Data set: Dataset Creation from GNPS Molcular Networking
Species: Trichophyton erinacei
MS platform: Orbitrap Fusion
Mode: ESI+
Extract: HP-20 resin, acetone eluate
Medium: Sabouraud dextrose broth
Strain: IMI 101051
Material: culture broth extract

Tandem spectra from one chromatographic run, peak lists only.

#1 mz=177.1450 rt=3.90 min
(123.1011;33), (135.0741;326), (136.0790;46), (147.0940;170), (148.0861;119), (149.0731;1000), (150.0761;90), (159.0971;178),
(160.1291;35)

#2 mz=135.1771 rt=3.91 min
(52.9220;232), (79.9780;892), (90.9250;245), (94.0581;1000), (104.0500;254), (107.0550;239), (118.9990;534), (121.0620;137),
(131.1450;212)

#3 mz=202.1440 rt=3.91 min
(69.9861;102), (77.9971;122), (80.0661;243), (84.0610;45), (98.0810;111), (105.0400;39), (106.0181;619), (110.1381;66),
(123.1161;114), (133.1261;50), (135.0481;248), (155.9961;191), (157.1411;39), (158.9670;32), (159.9820;31), (173.0940;57),
(174.1091;1000), (174.9981;299), (176.0831;65), (184.0471;163), (185.0720;68)

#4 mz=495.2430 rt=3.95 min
(268.1610;50), (285.1060;91), (313.1730;41), (325.2190;85), (339.1600;136), (378.1030;33), (382.1210;37), (396.1990;488),
(397.1190;58), (398.2361;75), (410.1001;75), (424.1530;53), (450.2050;195), (451.1400;44), (467.1861;1000), (468.1801;237),
(477.1951;768), (478.1471;148)

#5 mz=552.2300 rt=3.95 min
(268.1330;44), (286.1141;79), (343.1091;145), (356.3071;55), (396.1710;56), (410.1380;59), (435.1391;57), (438.2191;186),
(439.2081;50), (453.1670;240), (454.1561;94), (455.1940;52), (467.2650;63), (495.1790;98), (507.1850;263), (508.3340;59),
(523.2620;121), (524.2371;403), (525.2770;94), (533.3361;74), (534.2220;1000), (535.2610;299)

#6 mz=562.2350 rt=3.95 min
(406.2270;31), (434.2310;69), (491.2691;1000), (492.2671;294), (534.2560;344), (535.2631;94)

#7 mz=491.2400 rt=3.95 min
(210.1390;33), (238.0661;99), (254.1381;57), (406.1770;264), (407.2201;71), (434.2050;1000), (435.1941;272), (463.2201;447),
(464.1611;87)

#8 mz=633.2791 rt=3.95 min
(382.1930;82), (406.2991;113), (434.2961;122), (491.2570;132), (518.2430;69), (544.2980;105), (562.2521;1000), (563.1880;194),
(566.1871;160), (568.2891;120), (571.5480;69), (579.2820;69), (588.1820;78), (596.1780;179), (597.1270;224), (598.1401;158),
(603.2550;105), (605.2750;209), (606.2850;128), (614.3011;343), (615.2250;463), (616.2241;247)

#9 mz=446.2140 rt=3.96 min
(188.1001;191), (290.1651;38), (299.1490;58), (318.1431;109), (333.2061;38), (375.1431;56), (401.1821;65), (418.1750;1000),
(419.2020;230), (428.1841;178), (429.1560;36)

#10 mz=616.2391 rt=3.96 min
(470.1951;183), (472.2031;133), (502.0141;112), (549.2051;462), (550.2690;313), (551.1371;268), (561.0660;126), (562.1840;229),
(563.2330;156), (572.1950;102), (579.1451;987), (580.2111;1000), (581.2661;226), (582.3441;138), (588.1440;303), (591.7101;101),
(597.2061;938), (598.2200;987), (599.1891;599), (600.3130;127), (606.3851;108), (607.3091;117)

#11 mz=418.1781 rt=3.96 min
(143.1140;63), (169.0540;42), (171.0541;99), (188.1221;880), (197.0851;201), (203.0750;107), (231.0530;86), (288.0881;70),
(290.1981;171), (299.2050;169), (305.1490;221), (316.1051;43), (344.1121;745), (345.1011;101), (347.0630;166), (348.0680;77),
(375.1411;452), (376.0341;57), (389.0701;35), (400.2111;80), (401.1541;1000), (402.1351;131)

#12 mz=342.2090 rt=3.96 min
(169.1630;71), (197.1091;265), (257.0951;334), (268.1611;596), (269.2010;41), (271.1250;47), (299.1241;55), (324.1931;183),
(325.2371;1000), (326.1021;73)
